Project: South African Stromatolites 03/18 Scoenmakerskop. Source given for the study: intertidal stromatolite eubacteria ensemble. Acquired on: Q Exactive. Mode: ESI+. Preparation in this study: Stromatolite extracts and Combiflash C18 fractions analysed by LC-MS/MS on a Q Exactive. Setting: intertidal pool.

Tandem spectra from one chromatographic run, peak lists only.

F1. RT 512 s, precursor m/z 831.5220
831.5207 : 100
763.4963 : 11
551.2811 : 11
521.3109 : 8
91.9035 : 6
127.0393 : 4
375.1680 : 4
367.1294 : 4
160.8629 : 3
88.0087 : 3

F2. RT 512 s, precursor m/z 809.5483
497.3065 : 100
81.0703 : 58
95.0858 : 56
553.2985 : 47
335.2585 : 46
335.2209 : 37
612.4739 : 35
121.1008 : 35
93.0700 : 33
336.2606 : 32
205.9057 : 32
135.1176 : 31
132.1206 : 31
437.2249 : 30
119.0854 : 29
481.1010 : 29
330.4019 : 29
147.1175 : 28

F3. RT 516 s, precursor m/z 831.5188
831.5217 : 100
763.4921 : 16
521.3082 : 11
551.2861 : 6
333.2039 : 6
532.8336 : 4
695.4355 : 4
474.8273 : 4
81.0872 : 4
97.0286 : 4
97.1286 : 4

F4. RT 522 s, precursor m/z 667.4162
599.4286 : 100
621.4103 : 18
90.9767 : 13
413.2141 : 10
495.2917 : 8
104.9923 : 4
441.2453 : 3
640.4576 : 2

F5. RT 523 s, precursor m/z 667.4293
599.4286 : 100
621.4090 : 17
495.2934 : 15
413.2165 : 14
90.9767 : 13
441.2461 : 9
85.0286 : 5
97.0287 : 5
95.0855 : 4
91.0391 : 4
104.9925 : 4
91.9064 : 3
81.0701 : 3
83.0856 : 3
467.2630 : 3
640.4582 : 3
109.1008 : 3
127.0396 : 3
229.1799 : 3
135.1165 : 3
107.0856 : 2
448.5505 : 2

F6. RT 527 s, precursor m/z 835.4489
767.4704 : 100
489.2475 : 19
519.2921 : 13
91.9036 : 4
97.0284 : 4
299.0721 : 3
95.0854 : 3
91.0394 : 3
259.0793 : 3
79.0543 : 3
121.1012 : 2
85.0290 : 2
81.0701 : 2
323.1946 : 2
80.9283 : 2

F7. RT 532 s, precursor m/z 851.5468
851.5485 : 100
377.2302 : 25
497.3055 : 13
277.1407 : 5
595.3149 : 5
313.2735 : 4
569.3271 : 4
689.4935 : 3
373.1092 : 3
552.4265 : 3
751.4600 : 3
378.1717 : 3
456.2806 : 3
674.5279 : 2

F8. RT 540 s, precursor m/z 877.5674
877.5659 : 100
377.2313 : 34
523.3228 : 15
277.1427 : 7
595.3157 : 5
349.2361 : 4
243.0843 : 4
495.2155 : 3
91.9030 : 3
777.4792 : 3
276.1338 : 3

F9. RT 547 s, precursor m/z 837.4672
769.4878 : 100
491.2630 : 18
519.2921 : 11
259.0799 : 6
697.6780 : 5
95.0854 : 5
438.0427 : 4
299.0705 : 4
418.6681 : 4
85.0286 : 4
321.1676 : 4
165.0429 : 4
79.0543 : 4
84.9764 : 3

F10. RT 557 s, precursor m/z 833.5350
833.5401 : 100
523.3240 : 16
551.2817 : 12
333.2040 : 9
765.5112 : 9
91.9029 : 5
812.4172 : 4
341.2690 : 4
365.0157 : 4
85.0291 : 4
274.9792 : 3

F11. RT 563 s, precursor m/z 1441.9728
719.4709 : 100
745.4869 : 86
493.2779 : 21
469.2780 : 17
491.2623 : 8
85.0286 : 5
91.0392 : 4
97.0287 : 4
95.0859 : 4
285.2429 : 3
81.0702 : 3
243.0849 : 3
127.0389 : 2

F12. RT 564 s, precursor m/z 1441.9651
719.4708 : 100
745.4872 : 83
493.2771 : 22
469.2771 : 13
491.2629 : 7
467.2620 : 4
91.9029 : 4
91.0388 : 4
309.2413 : 4
97.0289 : 3
81.0702 : 3
1397.2620 : 3
665.5737 : 3
436.4633 : 3
95.0858 : 2
548.4537 : 2
203.0522 : 2

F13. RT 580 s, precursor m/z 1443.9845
771.5025 : 100
695.4717 : 77
491.2625 : 17
469.2787 : 13
467.2639 : 4
85.0283 : 4
521.3085 : 4
856.1963 : 3
961.7135 : 3
529.6759 : 3
527.2527 : 3
760.7670 : 3
97.0285 : 2
275.8076 : 2
91.0388 : 2
243.0847 : 2

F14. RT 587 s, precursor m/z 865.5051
797.5181 : 100
519.2949 : 27
299.0719 : 5
550.9149 : 3
808.6760 : 3
744.8993 : 3
81.0701 : 3
173.9909 : 3
125.9564 : 3
91.9017 : 2
93.0704 : 2

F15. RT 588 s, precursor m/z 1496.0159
797.5184 : 100
721.4880 : 76
519.2919 : 23
467.2627 : 12
495.2928 : 11
93.0700 : 4
243.0842 : 4
91.9035 : 4
85.0288 : 3
522.4117 : 3
354.4032 : 3
861.1884 : 3
349.0681 : 3
491.2608 : 3
127.0398 : 3
239.1953 : 2
130.1055 : 2
97.0287 : 2

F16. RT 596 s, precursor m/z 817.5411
817.5440 : 100
749.5086 : 16
523.3240 : 11
535.2904 : 10
91.9056 : 6
497.3056 : 6
390.1766 : 4
216.0146 : 4
406.0951 : 4
121.1611 : 4

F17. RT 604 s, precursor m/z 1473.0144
747.5020 : 100
748.5054 : 84
91.9036 : 10
497.3112 : 10
495.2960 : 9
493.2734 : 8
1363.2144 : 7
995.4188 : 7
690.7162 : 7
860.6710 : 7
522.8733 : 6
85.0288 : 6
91.8715 : 5
245.7917 : 5

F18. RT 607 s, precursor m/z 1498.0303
747.5020 : 100
773.5178 : 90
497.3088 : 18
493.2767 : 11
491.2629 : 8
495.2930 : 8
521.3085 : 5
85.0286 : 4
97.0285 : 4
81.0701 : 3
519.2935 : 3
313.2740 : 3
243.0840 : 3
91.0391 : 3
95.0856 : 3
109.1014 : 2

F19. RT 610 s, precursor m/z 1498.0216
773.5173 : 100
747.5020 : 98
495.2941 : 16
497.3081 : 14
491.2617 : 8
519.2921 : 6
85.0287 : 4
127.0392 : 3
91.9044 : 3
95.0856 : 3
81.0702 : 3
91.0391 : 3
313.2743 : 2
185.0430 : 2
493.2820 : 2

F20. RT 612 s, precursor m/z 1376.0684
625.5380 : 100
626.5413 : 86
774.5215 : 54
773.5177 : 43
495.2945 : 12
519.2900 : 7
496.2986 : 5
520.2961 : 4
91.9052 : 3
773.3839 : 3
97.0281 : 2
815.0405 : 2

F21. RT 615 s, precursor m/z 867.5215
799.5337 : 100
521.3093 : 14
519.2919 : 13
103.0757 : 7
95.0856 : 5
448.4216 : 4
81.0702 : 4
259.0816 : 4
447.4211 : 3
497.5096 : 3
91.9020 : 2
662.8113 : 2
299.0721 : 2
685.9985 : 2
561.2994 : 2
191.1281 : 2

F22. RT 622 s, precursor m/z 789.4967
789.5065 : 100
313.2738 : 14
537.3016 : 11
539.3180 : 9
314.2778 : 8
97.0284 : 8
592.4976 : 6
668.5974 : 6
436.4586 : 6
591.5548 : 6
533.2701 : 6

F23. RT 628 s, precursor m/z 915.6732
915.6725 : 100
797.6140 : 35
857.6381 : 30
512.8236 : 8
775.5857 : 8
548.2866 : 8
898.6305 : 7
377.3216 : 7
199.1305 : 6
404.9790 : 6
121.0082 : 6
90.1091 : 6
77.0769 : 5

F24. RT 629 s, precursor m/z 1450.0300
723.5023 : 100
749.5175 : 98
495.2934 : 35
469.2777 : 15
85.0284 : 5
97.0284 : 4
311.2589 : 4
285.2435 : 3
91.0391 : 3
243.0836 : 3
95.0857 : 3
135.1169 : 2
81.0702 : 2

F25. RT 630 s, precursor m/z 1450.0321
749.5177 : 100
723.5027 : 94
495.2933 : 38
469.2786 : 14
311.2586 : 5
243.0846 : 4
85.0287 : 3
97.0286 : 3
219.2108 : 3
1362.0183 : 2
101.0234 : 2
91.9061 : 2
185.0432 : 2
789.4955 : 2
95.0860 : 2
121.1011 : 2
91.0391 : 2
841.2124 : 2
1083.1938 : 2

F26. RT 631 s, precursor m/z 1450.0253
749.5182 : 100
723.5013 : 89
469.2775 : 16
495.2919 : 15
91.9034 : 9
796.0334 : 8
551.5410 : 7
307.0906 : 7
333.6849 : 7
203.1512 : 7
320.7146 : 6
228.8193 : 6
90.0996 : 6
129.8277 : 6
107.0643 : 5

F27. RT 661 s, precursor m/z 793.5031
725.5179 : 100
497.3089 : 13
469.2780 : 13
91.9050 : 4

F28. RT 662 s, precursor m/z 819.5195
751.5343 : 100
91.9021 : 18
497.3065 : 14
495.2902 : 9
802.4437 : 8
599.5388 : 8
218.7892 : 6

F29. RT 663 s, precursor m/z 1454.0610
751.5339 : 100
725.5163 : 87
497.3105 : 28
469.2749 : 12
91.9048 : 11
1126.8092 : 7
523.7670 : 6
485.4664 : 5
594.5667 : 5
207.0208 : 5
299.9655 : 5

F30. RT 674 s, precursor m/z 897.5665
829.5804 : 100
549.3407 : 11
521.3076 : 10
299.0728 : 5
851.5607 : 4
91.9024 : 3
413.6571 : 3
259.0782 : 3
221.1567 : 3

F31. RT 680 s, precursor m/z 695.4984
695.4986 : 100
375.2989 : 26
391.2937 : 12
123.0532 : 10
453.2752 : 9
447.3193 : 6
304.2602 : 6
615.5077 : 4
573.4604 : 3
91.9066 : 2
545.4294 : 2
503.3806 : 2
320.2563 : 2
517.3980 : 2
489.3666 : 2
237.9223 : 2
319.2354 : 2
665.6778 : 2
471.2659 : 1
547.5402 : 1

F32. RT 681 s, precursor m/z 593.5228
115.0866 : 100
351.3004 : 36
310.3107 : 22
369.3120 : 12
333.2906 : 8
309.3250 : 7
327.3369 : 6
365.3161 : 5
141.0660 : 4
305.2956 : 4
337.2857 : 3
135.1169 : 3
97.1014 : 3
95.0855 : 3
593.5230 : 2
83.0858 : 2
383.3278 : 2
237.2226 : 2

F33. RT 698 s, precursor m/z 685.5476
685.5493 : 100
385.2830 : 41
403.2941 : 11
399.2989 : 4
465.7460 : 3
213.9891 : 3
76.8769 : 2

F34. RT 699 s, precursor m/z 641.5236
641.5230 : 100
373.2820 : 14
359.2669 : 12
387.2991 : 7
385.2846 : 4
399.2992 : 4
310.8174 : 2
507.2212 : 2
549.6028 : 2
104.0133 : 2

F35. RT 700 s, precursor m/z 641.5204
641.5229 : 100
387.2986 : 15
373.2831 : 11
385.2839 : 7
359.2672 : 6
399.2986 : 4
598.2164 : 3
552.4736 : 3
77.0888 : 3

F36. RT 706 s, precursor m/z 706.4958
495.2660 : 100
439.2035 : 57
607.3911 : 48
551.3286 : 46
663.4538 : 31
383.1409 : 31
327.0779 : 13

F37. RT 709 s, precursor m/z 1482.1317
779.5642 : 100
725.5557 : 53
497.3076 : 18
523.3233 : 10
889.3727 : 3
119.8795 : 3

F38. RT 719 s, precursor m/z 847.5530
779.5648 : 100
497.3089 : 15
523.3267 : 10
91.9037 : 4
127.0389 : 3
313.2723 : 3
85.0285 : 3
652.6374 : 3
299.0736 : 3
775.6486 : 3
337.7806 : 2
844.8698 : 2
278.9994 : 2
262.2886 : 2
99.9054 : 2
164.9261 : 2
187.1100 : 2
179.1760 : 2

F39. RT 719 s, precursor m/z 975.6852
939.7090 : 100
975.6855 : 83
793.6527 : 21
455.0904 : 7
91.9061 : 7
677.5015 : 6
133.1215 : 6
91.9011 : 6
138.1691 : 6
89.8995 : 6
78.0267 : 6
138.1557 : 5

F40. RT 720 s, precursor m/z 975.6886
939.7094 : 100
975.6850 : 71
793.6530 : 25
91.9051 : 14
148.1098 : 7
708.7627 : 7
286.0787 : 7
152.8944 : 6
100.0429 : 5

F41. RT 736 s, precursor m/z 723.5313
723.5323 : 100
375.2987 : 30
391.2950 : 17
655.5317 : 9
453.2732 : 8
447.3167 : 8
123.0524 : 7
304.2600 : 5
643.5329 : 5
601.4877 : 4
489.3634 : 3
497.0178 : 3
707.4075 : 3
404.1767 : 3
122.0518 : 3

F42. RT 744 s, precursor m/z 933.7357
933.7377 : 100
637.4666 : 18
397.2210 : 17
693.4951 : 10
341.1954 : 8
91.9056 : 4
686.2471 : 3
89.9415 : 2

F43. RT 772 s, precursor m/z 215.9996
87.9771 : 100
173.9889 : 62
175.0349 : 5
121.1013 : 3
123.0807 : 3
156.1390 : 2

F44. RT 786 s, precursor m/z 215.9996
87.9771 : 100
173.9889 : 65
123.0803 : 3
121.1011 : 3

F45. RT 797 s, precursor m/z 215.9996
87.9771 : 100
173.9888 : 70
123.0805 : 3
175.0339 : 3
121.1015 : 3
215.9988 : 2
162.1034 : 2
147.9983 : 2

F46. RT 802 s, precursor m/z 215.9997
87.9771 : 100
173.9888 : 72
175.0342 : 5
123.0805 : 5
121.1013 : 4
101.0599 : 3
111.1168 : 3

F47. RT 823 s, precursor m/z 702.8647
226.9518 : 100
158.9643 : 55
90.9768 : 43
362.9267 : 21
430.9142 : 5
294.9380 : 5

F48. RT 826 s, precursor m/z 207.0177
115.9642 : 100
133.9747 : 35
184.0017 : 15
156.9908 : 9
165.9910 : 8
116.9720 : 7
165.1135 : 3
